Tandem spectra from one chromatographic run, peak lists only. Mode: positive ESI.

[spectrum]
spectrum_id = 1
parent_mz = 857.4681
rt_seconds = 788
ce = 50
Peak m/z	INTENSITY
5164.5815	1.00
1918.5444	0.92

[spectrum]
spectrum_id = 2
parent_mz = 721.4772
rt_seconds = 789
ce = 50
Peak m/z	INTENSITY
390.0768	0.36
387.1093	0.49
110.0710	1.00
84.0806	0.42

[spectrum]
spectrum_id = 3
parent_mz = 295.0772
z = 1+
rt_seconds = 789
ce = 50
Peak m/z	INTENSITY
235.2068	1.00
225.8354	0.90
222.1055	0.97
65.9723	0.96

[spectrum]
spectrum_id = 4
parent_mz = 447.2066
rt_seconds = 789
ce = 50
Peak m/z	INTENSITY
289.9803	0.62
248.8424	0.59
228.4267	1.00
88.1410	0.70
51.4746	0.69

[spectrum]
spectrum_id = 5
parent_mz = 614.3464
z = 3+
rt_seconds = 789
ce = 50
Peak m/z	INTENSITY
441.0165	0.96
284.8391	1.00

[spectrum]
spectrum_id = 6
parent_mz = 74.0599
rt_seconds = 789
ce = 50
Peak m/z	INTENSITY
74.0602	0.07
46.0650	1.00

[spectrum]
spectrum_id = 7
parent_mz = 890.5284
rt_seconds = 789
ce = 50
Peak m/z	INTENSITY
767.4368	1.00
656.3709	0.88

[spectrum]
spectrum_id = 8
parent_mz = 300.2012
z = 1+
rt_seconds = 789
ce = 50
Peak m/z	INTENSITY
228.4210	1.00
216.1953	0.69
171.8858	0.56
104.8572	0.72

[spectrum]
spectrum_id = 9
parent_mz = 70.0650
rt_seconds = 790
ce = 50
Peak m/z	INTENSITY
70.0651	1.00
43.5272	0.04

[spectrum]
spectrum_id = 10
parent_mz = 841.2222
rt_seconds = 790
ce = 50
Peak m/z	INTENSITY
683.2748	1.00

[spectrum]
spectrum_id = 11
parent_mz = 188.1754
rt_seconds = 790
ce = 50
Peak m/z	INTENSITY
171.1490	1.00

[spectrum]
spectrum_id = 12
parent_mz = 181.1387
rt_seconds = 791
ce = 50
Peak m/z	INTENSITY
181.1393	0.23
164.1128	0.07
135.1146	0.08
121.0872	0.22
76.0941	0.06
74.0785	1.00
61.0589	0.41

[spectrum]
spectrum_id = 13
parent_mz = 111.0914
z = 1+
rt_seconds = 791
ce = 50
Peak m/z	INTENSITY
111.0916	1.00
70.0650	0.17

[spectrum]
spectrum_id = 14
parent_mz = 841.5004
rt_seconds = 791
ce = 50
Peak m/z	INTENSITY
620.6845	0.81
553.3106	1.00
517.9094	0.81
409.0535	0.81

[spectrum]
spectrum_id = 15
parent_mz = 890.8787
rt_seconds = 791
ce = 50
Peak m/z	INTENSITY
767.4443	0.97
726.3691	0.96
675.2038	1.00
496.1482	0.89

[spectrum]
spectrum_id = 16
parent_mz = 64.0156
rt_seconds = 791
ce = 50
Peak m/z	INTENSITY
50.8202	1.00

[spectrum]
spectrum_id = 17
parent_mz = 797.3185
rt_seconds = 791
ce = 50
Peak m/z	INTENSITY
652.3646	0.98
560.7087	1.00
519.9506	0.96

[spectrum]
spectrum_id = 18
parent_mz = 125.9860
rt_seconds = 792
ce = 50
Peak m/z	INTENSITY
108.0447	1.00
52.8858	0.34
52.4750	0.36
51.0947	0.42

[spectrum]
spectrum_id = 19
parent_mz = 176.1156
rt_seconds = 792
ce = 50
Peak m/z	INTENSITY
159.0956	0.14
117.0742	0.29
108.1447	0.11
95.8710	0.11
93.9016	0.12
71.0684	1.00
70.0651	0.93
61.0591	0.15
60.0555	0.56

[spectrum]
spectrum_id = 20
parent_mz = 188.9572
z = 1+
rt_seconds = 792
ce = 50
Peak m/z	INTENSITY
150.1097	0.78
128.0715	0.70
106.9046	1.00
96.0873	0.74

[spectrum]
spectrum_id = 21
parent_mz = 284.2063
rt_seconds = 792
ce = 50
Peak m/z	INTENSITY
191.1362	0.86
147.6362	0.88
70.9766	0.91
57.0649	1.00
55.7398	0.83

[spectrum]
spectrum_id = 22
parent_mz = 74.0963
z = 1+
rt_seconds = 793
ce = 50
Peak m/z	INTENSITY
74.0963	1.00
46.0650	0.11

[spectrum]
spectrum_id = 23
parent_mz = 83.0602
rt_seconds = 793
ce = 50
Peak m/z	INTENSITY
83.0602	0.27
42.0337	1.00

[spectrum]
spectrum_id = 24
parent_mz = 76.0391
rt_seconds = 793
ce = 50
Peak m/z	INTENSITY
57.9478	0.94
42.2185	1.00

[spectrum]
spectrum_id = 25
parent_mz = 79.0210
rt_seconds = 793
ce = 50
Peak m/z	INTENSITY
79.0211	1.00
63.9978	0.36

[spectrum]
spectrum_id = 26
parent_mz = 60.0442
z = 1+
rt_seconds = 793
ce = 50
Peak m/z	INTENSITY
60.0443	1.00
43.0178	0.37
42.0337	0.03

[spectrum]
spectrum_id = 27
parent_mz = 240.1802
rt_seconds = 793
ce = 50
Peak m/z	INTENSITY
232.6071	1.00
105.4139	0.78

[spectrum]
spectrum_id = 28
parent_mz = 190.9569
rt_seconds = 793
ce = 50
Peak m/z	INTENSITY
181.8673	0.92
178.3406	1.00
59.1222	0.80
50.2459	0.90
47.6108	0.95

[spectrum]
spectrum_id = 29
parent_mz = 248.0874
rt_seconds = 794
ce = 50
Peak m/z	INTENSITY
170.4398	0.86
130.1581	0.82
97.1377	1.00
68.9217	0.81
56.0006	0.79

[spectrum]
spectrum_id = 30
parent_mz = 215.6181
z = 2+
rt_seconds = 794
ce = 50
Peak m/z	INTENSITY
330.6677	0.19
296.6318	0.17
117.0107	0.16
84.0808	0.23
70.0650	1.00
66.5950	0.17
60.2232	0.16

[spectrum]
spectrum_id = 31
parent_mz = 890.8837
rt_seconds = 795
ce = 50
Peak m/z	INTENSITY
767.4497	1.00
753.7479	0.54

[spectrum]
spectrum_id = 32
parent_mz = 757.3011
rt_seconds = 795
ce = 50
Peak m/z	INTENSITY
630.8713	1.00
400.1598	0.98

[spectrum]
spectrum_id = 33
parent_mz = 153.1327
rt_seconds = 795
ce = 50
Peak m/z	INTENSITY
136.1069	0.24
134.9418	0.10
113.9281	0.12
89.0974	1.00

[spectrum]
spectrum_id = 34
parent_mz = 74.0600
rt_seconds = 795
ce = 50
Peak m/z	INTENSITY
74.0602	0.07
46.0651	1.00

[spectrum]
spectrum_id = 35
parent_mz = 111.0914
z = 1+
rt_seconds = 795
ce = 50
Peak m/z	INTENSITY
111.0916	1.00
70.0651	0.20

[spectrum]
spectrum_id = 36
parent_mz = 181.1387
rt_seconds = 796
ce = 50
Peak m/z	INTENSITY
114.4185	0.24
87.6315	0.20
86.5814	0.23
74.0787	1.00
67.5279	0.25
61.0592	0.35
45.8084	0.24

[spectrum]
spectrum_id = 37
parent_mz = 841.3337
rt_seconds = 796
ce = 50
Peak m/z	INTENSITY
767.4362	0.91
654.3624	1.00
603.0399	0.78
467.1902	0.97

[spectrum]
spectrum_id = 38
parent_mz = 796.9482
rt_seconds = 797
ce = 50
Peak m/z	INTENSITY
699.5991	0.90
619.5754	1.00
614.5305	0.72
540.9866	0.83
535.0730	0.68
509.8535	0.73
503.1524	0.80
482.0129	0.76
467.1826	0.82
433.7471	0.84

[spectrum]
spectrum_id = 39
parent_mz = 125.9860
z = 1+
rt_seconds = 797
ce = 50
Peak m/z	INTENSITY
108.0445	1.00
86.2182	0.32
66.6118	0.35
54.5958	0.36

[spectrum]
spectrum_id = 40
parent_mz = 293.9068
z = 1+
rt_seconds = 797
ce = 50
Peak m/z	INTENSITY
270.8910	1.00
228.4253	0.41
212.6614	0.36
172.9154	0.43
156.2270	0.33
140.3954	0.45
109.4163	0.33
90.3481	0.37
64.5640	0.42
63.4616	0.36
63.3265	0.34
60.6383	0.35

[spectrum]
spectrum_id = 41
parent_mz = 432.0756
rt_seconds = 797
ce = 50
Peak m/z	INTENSITY
234.8205	0.73
211.2503	0.98
114.9712	0.91
112.0510	1.00
66.0626	0.83
60.0501	0.87

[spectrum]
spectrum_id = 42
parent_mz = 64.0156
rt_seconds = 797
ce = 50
Peak m/z	INTENSITY
45.8160	1.00

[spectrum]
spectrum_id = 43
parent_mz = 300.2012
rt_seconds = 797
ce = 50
Peak m/z	INTENSITY
162.1390	0.81
137.5650	0.85
107.8997	0.87
103.2927	1.00
97.4235	0.75
96.8410	0.75
93.1395	0.83
89.5064	0.85
63.9607	0.88
55.7332	0.92
55.5418	0.92

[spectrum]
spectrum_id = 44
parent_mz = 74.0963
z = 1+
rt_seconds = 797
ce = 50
Peak m/z	INTENSITY
74.0964	1.00
46.0650	0.10

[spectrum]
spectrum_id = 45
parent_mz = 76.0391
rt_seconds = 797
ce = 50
Peak m/z	INTENSITY
76.0388	1.00
45.8653	0.98
42.6280	0.91

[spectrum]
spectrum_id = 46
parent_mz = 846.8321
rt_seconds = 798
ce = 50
Peak m/z	INTENSITY
843.0900	1.00
596.6477	0.91
406.0685	0.82

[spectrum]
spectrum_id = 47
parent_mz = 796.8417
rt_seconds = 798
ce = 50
Peak m/z	INTENSITY
564.9689	1.00

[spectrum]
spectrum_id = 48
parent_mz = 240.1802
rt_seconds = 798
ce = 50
Peak m/z	INTENSITY
162.3427	0.91
126.7751	0.93
50.0482	1.00

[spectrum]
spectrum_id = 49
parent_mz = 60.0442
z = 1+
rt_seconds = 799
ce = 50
Peak m/z	INTENSITY
60.0443	1.00
43.0178	0.32
42.0338	0.03

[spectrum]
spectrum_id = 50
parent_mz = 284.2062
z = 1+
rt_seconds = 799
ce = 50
Peak m/z	INTENSITY
151.5782	0.76
101.9607	0.86
83.6195	0.87
76.3744	1.00

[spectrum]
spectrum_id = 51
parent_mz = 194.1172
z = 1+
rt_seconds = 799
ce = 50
Peak m/z	INTENSITY
194.1173	0.73
135.0440	1.00
107.0492	0.20
69.0798	0.06
58.0652	0.28

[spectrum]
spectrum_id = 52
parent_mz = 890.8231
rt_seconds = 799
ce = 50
Peak m/z	INTENSITY
772.4282	0.62
767.4369	1.00
663.3724	0.45

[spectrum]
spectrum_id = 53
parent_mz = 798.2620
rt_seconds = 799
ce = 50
Peak m/z	INTENSITY
228.4244	0.27
219.5313	0.29
110.0715	1.00
84.0802	0.30

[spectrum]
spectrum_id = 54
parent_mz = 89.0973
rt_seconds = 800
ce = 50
Peak m/z	INTENSITY
89.0974	1.00
73.8622	0.06
72.0808	0.07
59.0597	0.15

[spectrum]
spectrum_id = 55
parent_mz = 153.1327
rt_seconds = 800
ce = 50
Peak m/z	INTENSITY
136.1064	0.24
89.0974	1.00

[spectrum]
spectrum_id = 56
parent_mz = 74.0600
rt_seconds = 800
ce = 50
Peak m/z	INTENSITY
74.0603	0.07
46.0650	1.00

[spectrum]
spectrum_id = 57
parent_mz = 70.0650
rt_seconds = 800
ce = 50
Peak m/z	INTENSITY
70.0650	1.00
42.2926	0.13

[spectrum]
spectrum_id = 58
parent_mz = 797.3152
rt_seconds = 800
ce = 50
Peak m/z	INTENSITY
765.2003	0.88
594.3573	0.96
557.7235	0.99
514.3060	0.88
463.2913	1.00
450.8275	0.99

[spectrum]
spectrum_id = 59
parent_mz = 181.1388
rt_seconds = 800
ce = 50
Peak m/z	INTENSITY
151.8195	0.33
127.1518	0.35
74.0786	1.00
47.0570	0.33
45.9557	0.31

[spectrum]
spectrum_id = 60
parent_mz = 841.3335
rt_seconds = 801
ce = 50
Peak m/z	INTENSITY
767.4489	1.00

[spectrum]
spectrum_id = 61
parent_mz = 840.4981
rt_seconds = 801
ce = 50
Peak m/z	INTENSITY
568.4700	0.14
492.7203	0.14
129.1031	0.25
120.0814	0.23
110.0709	1.00

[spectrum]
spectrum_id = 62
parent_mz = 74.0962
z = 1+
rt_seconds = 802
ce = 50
Peak m/z	INTENSITY
74.0964	1.00
46.0651	0.11

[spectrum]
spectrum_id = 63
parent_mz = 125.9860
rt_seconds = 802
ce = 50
Peak m/z	INTENSITY
108.0444	1.00
84.9598	0.40
61.5647	0.31
53.2630	0.31

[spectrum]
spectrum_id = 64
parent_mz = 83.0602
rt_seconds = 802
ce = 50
Peak m/z	INTENSITY
83.0603	0.32
42.0338	1.00

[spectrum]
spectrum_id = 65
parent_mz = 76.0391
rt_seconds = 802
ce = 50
Peak m/z	INTENSITY
76.0393	1.00
65.4223	0.64
49.7516	0.62
48.0999	0.58
41.2420	0.54

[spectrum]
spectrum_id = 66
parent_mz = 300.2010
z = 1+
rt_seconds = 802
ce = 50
Peak m/z	INTENSITY
216.9030	0.69
206.7229	0.67
89.0598	1.00
83.6994	0.61
78.0079	0.64

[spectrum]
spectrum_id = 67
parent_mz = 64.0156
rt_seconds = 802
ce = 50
Peak m/z	INTENSITY
61.3846	0.86
56.8481	1.00

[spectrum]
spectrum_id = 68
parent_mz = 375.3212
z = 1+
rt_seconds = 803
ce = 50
Peak m/z	INTENSITY
145.6792	0.97
99.5956	1.00
82.7217	0.98
57.1610	0.92

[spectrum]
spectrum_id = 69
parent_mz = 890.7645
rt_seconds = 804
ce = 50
Peak m/z	INTENSITY
867.5150	0.61
767.4448	0.83
684.3922	0.51
655.3542	0.54
654.3596	1.00
553.3032	0.52
518.3405	0.53

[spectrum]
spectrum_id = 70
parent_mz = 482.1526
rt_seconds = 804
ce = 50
Peak m/z	INTENSITY
479.3023	0.90
235.8820	0.85
97.3718	0.73
92.4387	1.00
89.0596	0.76
57.4910	0.95

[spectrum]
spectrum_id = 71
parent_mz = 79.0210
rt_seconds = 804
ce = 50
Peak m/z	INTENSITY
79.0212	1.00
63.9978	0.29

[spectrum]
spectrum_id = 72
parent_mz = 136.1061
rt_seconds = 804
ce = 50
Peak m/z	INTENSITY
136.1062	0.29
89.0975	1.00

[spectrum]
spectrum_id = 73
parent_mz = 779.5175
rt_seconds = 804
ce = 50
Peak m/z	INTENSITY
672.8760	0.48
610.7753	0.42
165.8044	0.46
129.1017	0.52
119.1294	0.36
86.0965	0.87
84.0807	1.00
84.0446	0.50

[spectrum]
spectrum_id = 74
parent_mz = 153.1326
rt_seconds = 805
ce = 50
Peak m/z	INTENSITY
136.1063	0.19
89.0975	1.00

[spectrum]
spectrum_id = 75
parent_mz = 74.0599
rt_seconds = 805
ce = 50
Peak m/z	INTENSITY
74.0601	0.09
46.0650	1.00

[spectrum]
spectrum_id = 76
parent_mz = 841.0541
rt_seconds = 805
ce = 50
Peak m/z	INTENSITY
795.4126	0.88
768.4362	0.79
767.4413	1.00
654.3658	0.73

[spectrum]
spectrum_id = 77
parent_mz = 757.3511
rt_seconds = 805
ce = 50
Peak m/z	INTENSITY
1191.5447	0.91
757.2617	1.00

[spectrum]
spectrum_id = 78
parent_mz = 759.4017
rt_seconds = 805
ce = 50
Peak m/z	INTENSITY
363.5401	0.39
311.5314	0.40
129.1019	0.57
110.0712	1.00
84.0807	0.93

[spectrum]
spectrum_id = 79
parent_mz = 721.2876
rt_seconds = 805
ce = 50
Peak m/z	INTENSITY
350.4185	0.35
218.9771	0.36
123.8475	0.33
110.0713	1.00
86.0966	0.65
84.0808	0.57

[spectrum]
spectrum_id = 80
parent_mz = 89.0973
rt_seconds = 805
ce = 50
Peak m/z	INTENSITY
89.0975	1.00
75.0718	0.09
72.0808	0.15
59.0594	0.12

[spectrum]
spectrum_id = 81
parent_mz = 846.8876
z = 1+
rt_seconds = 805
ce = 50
Peak m/z	INTENSITY
394.7291	0.17
129.1025	0.44
110.0706	1.00
93.0447	0.19

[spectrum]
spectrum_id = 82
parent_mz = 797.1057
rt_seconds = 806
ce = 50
Peak m/z	INTENSITY
666.9223	1.00
580.6840	0.89

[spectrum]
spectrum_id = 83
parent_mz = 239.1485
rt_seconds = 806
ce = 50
Peak m/z	INTENSITY
228.1929	0.28
227.2682	0.26
215.9373	0.31
131.1184	0.35
89.0599	1.00
70.0650	0.52
66.9459	0.29

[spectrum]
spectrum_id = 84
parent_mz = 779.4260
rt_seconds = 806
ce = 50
Peak m/z	INTENSITY
395.4660	0.42
228.4248	0.41
146.5253	0.41
86.0959	0.46
84.0805	1.00

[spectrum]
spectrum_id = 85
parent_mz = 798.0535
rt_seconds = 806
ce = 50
Peak m/z	INTENSITY
796.4324	0.32
703.2742	0.35
662.0673	0.31
236.1177	0.29
110.0711	1.00
84.0807	0.49

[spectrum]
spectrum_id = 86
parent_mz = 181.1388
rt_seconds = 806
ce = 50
Peak m/z	INTENSITY
181.1398	0.41
98.6130	0.40
74.0785	1.00
43.1380	0.38

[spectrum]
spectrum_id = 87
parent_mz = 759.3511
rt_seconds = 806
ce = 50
Peak m/z	INTENSITY
704.9191	0.56
447.6623	0.46
220.1364	0.42
110.0714	1.00
86.0964	0.65
84.0805	0.68

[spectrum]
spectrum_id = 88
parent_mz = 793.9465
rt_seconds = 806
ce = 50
Peak m/z	INTENSITY
603.1303	0.73
452.2666	0.75
382.0324	0.79
121.8505	0.74
106.9286	0.79
94.8684	1.00

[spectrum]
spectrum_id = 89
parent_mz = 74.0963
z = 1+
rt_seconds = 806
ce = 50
Peak m/z	INTENSITY
74.0964	1.00
46.0651	0.10

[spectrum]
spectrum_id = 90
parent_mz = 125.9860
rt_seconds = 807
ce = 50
Peak m/z	INTENSITY
108.0443	1.00
40.6354	0.50

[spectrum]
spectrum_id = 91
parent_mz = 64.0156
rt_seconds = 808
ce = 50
Peak m/z	INTENSITY
60.2090	0.85
59.2951	0.83
59.0565	0.92
58.2830	0.95
58.0786	0.88
56.6859	0.91
56.4807	0.91
46.9985	0.89
46.2317	0.90
44.2175	0.85
42.8872	1.00
40.7243	0.86
40.6834	0.84
40.6149	0.86

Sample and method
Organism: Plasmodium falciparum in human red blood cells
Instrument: Thermo Orbitrap Exploris 240
Run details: health: infected; material: red blood cells; time: 8 h; treatment: vehicle (DMSO); strain: PfD7-GFP; chromatography: HILIC; Atlantis Premier BEH Z-HILIC (100 x 2.1mm, 1.7um)
Study: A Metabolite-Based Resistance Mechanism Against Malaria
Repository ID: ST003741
